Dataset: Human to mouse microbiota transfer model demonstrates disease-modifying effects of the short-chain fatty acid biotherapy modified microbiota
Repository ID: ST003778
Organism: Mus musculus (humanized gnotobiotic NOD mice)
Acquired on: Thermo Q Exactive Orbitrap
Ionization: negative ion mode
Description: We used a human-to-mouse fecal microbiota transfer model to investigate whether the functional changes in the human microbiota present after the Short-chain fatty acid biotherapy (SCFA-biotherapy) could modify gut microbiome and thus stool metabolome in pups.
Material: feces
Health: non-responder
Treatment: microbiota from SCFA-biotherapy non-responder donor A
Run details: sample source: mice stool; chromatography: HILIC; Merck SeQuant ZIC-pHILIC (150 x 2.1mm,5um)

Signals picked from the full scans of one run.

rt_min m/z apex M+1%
22.17 487.3052 4.9e5 28
22.20 514.3242 4.7e5 30
22.20 219.0661 3.4e5 9
22.20 203.0887 3.3e5 18
22.22 172.9577 4.3e5 -
22.67 330.9798 4.4e5 10
22.71 164.9862 2.8e5 11
22.71 254.9815 2.6e5 -
22.75 270.9587 4.4e5 8
22.75 261.0073 2.5e5 12
23.15 96.9600 5.9e5 -
23.47 183.1124 4.3e5 -
23.47 195.0861 2.7e5 8
23.47 229.0617 2.4e5 7
23.49 131.0824 4.8e5 -
24.16 106.0409 2.1e5 -
25.92 148.9617 7.6e5 -
25.92 190.9186 3.5e5 -
25.98 164.9392 3.7e5 -
26.04 132.9842 2.1e5 -
26.24 134.9611 5.7e5 -
26.40 188.9542 2.5e5 -
26.75 256.8902 3.1e5 -
26.85 156.9430 1.5e6 -
26.98 222.9147 4.3e5 -
26.98 180.9580 2.4e5 -
27.07 146.9658 8.6e5 -
27.07 167.9315 5.9e5 -
27.12 96.9696 2.1e6 2
27.12 236.1051 7.0e5 16
27.12 111.0198 3.4e5 -
27.12 114.0195 3.0e5 -
27.13 235.9533 1.8e6 -
27.13 208.9343 1.4e6 -
27.13 313.9306 6.2e5 22
27.13 210.9312 5.8e5 -
27.13 113.0355 4.0e5 -
27.13 99.0198 3.5e5 -
27.13 286.9116 3.4e5 -
27.13 150.9379 2.2e5 -
27.15 334.8963 1.1e6 19
27.15 98.0246 4.6e5 -
27.15 166.9835 4.3e5 -
27.15 232.9244 3.4e5 -
27.15 171.1388 3.1e5 14
27.15 137.0354 2.8e5 -
27.15 257.9189 2.6e5 -
27.15 168.9484 2.3e5 -
27.15 236.9528 2.0e5 -
27.16 172.9576 1.6e6 -
27.16 258.9159 1.1e6 10
27.16 254.8817 6.2e5 -
27.16 252.8838 5.9e5 -
27.16 154.9471 5.4e5 -
27.16 121.0293 3.8e5 -
27.16 113.0718 2.2e5 -
27.18 95.9800 1.6e6 -
27.18 107.0249 3.8e5 -
27.18 125.0354 3.8e5 -
27.18 134.9729 3.0e5 -
27.18 134.0358 2.9e5 -
27.18 121.0406 2.3e5 -
27.18 127.0511 2.2e5 -
27.20 109.0405 9.2e5 8
27.20 136.0514 5.3e5 -
27.20 122.0359 4.8e5 -
27.20 148.0514 3.2e5 -
27.20 91.0300 3.2e5 -
27.20 276.9314 3.1e5 -
27.20 108.0201 3.0e5 -
27.20 92.0252 3.0e5 -
27.20 97.0405 2.8e5 -
27.20 111.0562 2.4e5 -
27.20 110.0358 2.3e5 -
27.20 140.0464 2.2e5 -
27.20 103.0399 2.2e5 -
27.20 163.0622 2.1e5 -
27.21 124.0515 2.4e5 -
27.23 198.9541 2.9e5 -
27.24 137.0241 2.3e5 -
27.26 106.0409 1.6e6 -
27.26 120.0565 2.3e5 -
27.27 230.1546 2.1e5 -
27.29 237.0148 5.3e5 -
27.29 533.2521 4.7e5 -
27.29 92.0252 2.1e5 -
27.30 199.1700 1.7e6 15
27.32 176.9860 3.2e5 -
27.32 145.0516 2.1e5 -
27.33 224.0044 3.9e5 24
27.33 132.0565 2.9e5 -
27.33 115.0762 2.7e5 -
27.33 172.9698 2.2e5 -
27.35 167.0576 3.9e5 -
27.35 107.0361 2.5e5 -
27.37 250.0363 2.2e5 -
27.40 204.3332 1.2e6 39
27.40 94.9927 4.6e5 -
27.40 531.2543 4.1e5 -
27.40 267.0252 2.2e5 45
27.40 126.9048 2.0e5 -
27.41 168.0499 3.1e5 -
27.41 160.0766 2.8e5 -
27.41 206.0465 2.5e5 -
27.43 246.1495 2.8e5 -
27.44 235.1700 1.1e6 15
27.44 220.1465 5.0e5 -
27.44 307.0036 4.2e5 -
27.44 261.1370 3.4e5 -
27.44 276.1966 3.3e5 -
27.44 274.1810 2.3e5 -
27.46 235.1211 2.1e6 18
27.46 292.1914 1.1e6 18
27.46 713.4727 3.2e5 -
27.46 507.0257 2.4e5 -
27.46 204.9989 2.4e5 -
27.46 512.3441 2.2e5 -
27.47 221.1544 2.2e6 15
27.47 237.1239 7.1e5 -
27.47 473.3102 6.1e5 -
27.47 381.2026 5.7e5 21
27.47 495.3225 4.8e5 27
27.47 288.1561 4.7e5 19
27.47 253.5113 4.1e5 -
27.47 233.1543 3.7e5 -
27.47 214.9837 3.0e5 -
27.47 133.0656 2.3e5 -
27.47 492.8702 2.2e5 -
27.49 678.4984 2.2e6 27
27.49 224.3402 5.2e5 -
27.49 96.9598 3.3e5 -
27.49 269.2483 2.5e5 -
27.50 490.8731 2.6e5 -
27.50 154.0871 2.1e5 -
27.52 205.1594 1.0e6 -
27.52 138.0195 2.8e5 -
27.52 91.0219 2.6e5 -
27.52 285.2704 2.2e5 -
27.52 214.3370 2.0e5 -
27.53 253.0097 1.5e6 -
27.55 187.9926 4.3e5 -
27.55 250.9926 3.7e5 -
27.55 103.0399 3.5e5 -
27.56 257.2390 3.4e5 -
27.58 94.9926 3.8e5 -
27.58 159.0844 2.9e5 -
27.60 717.4815 2.1e5 -
27.60 107.0361 2.1e5 -
27.61 489.3025 1.1e6 28
27.61 488.3081 9.2e5 -
27.61 265.1475 5.9e5 -
27.61 297.2433 2.3e5 -
27.63 250.1444 4.9e5 -
27.63 299.2588 2.4e5 -
27.66 106.0409 1.4e6 -
27.66 109.0404 4.5e5 -
27.69 309.1735 3.0e5 -
27.84 248.9728 2.3e5 -
27.96 109.0405 2.6e5 -
27.96 107.0360 2.5e5 -
28.04 96.9598 2.1e5 -
28.04 107.0360 2.1e5 -
28.06 106.0408 8.8e5 -
28.12 90.9711 2.8e5 -
28.15 106.0409 5.8e5 -
28.29 536.2912 4.2e5 -
28.30 761.4765 4.0e5 -
28.33 535.2879 1.4e6 -
28.33 106.0409 6.6e5 -
28.33 537.2868 5.1e5 32
28.38 516.3297 6.6e5 -
28.46 90.9712 2.0e5 -
28.46 762.4780 2.0e5 -
28.47 699.4768 2.7e5 -
28.52 94.9804 1.8e6 -
28.58 253.5113 2.5e5 -
28.58 204.6677 2.4e5 -
28.61 237.0147 2.3e5 -
28.63 150.0016 1.1e6 -
28.63 204.3333 7.6e5 -
28.64 307.0037 2.9e5 26
28.66 176.9860 6.2e5 14
28.76 116.9343 5.5e5 -
28.84 107.0360 2.2e5 -
28.95 167.9314 3.5e5 -
28.99 107.0360 2.0e5 -
29.00 106.0409 1.0e6 6
29.05 146.9657 1.6e6 -
30.10 106.0409 1.2e6 -
30.31 106.0409 9.4e5 7
31.22 106.0409 1.1e6 5
31.48 106.0409 1.1e6 7
31.48 109.0405 2.6e5 -
31.48 107.0361 2.2e5 -
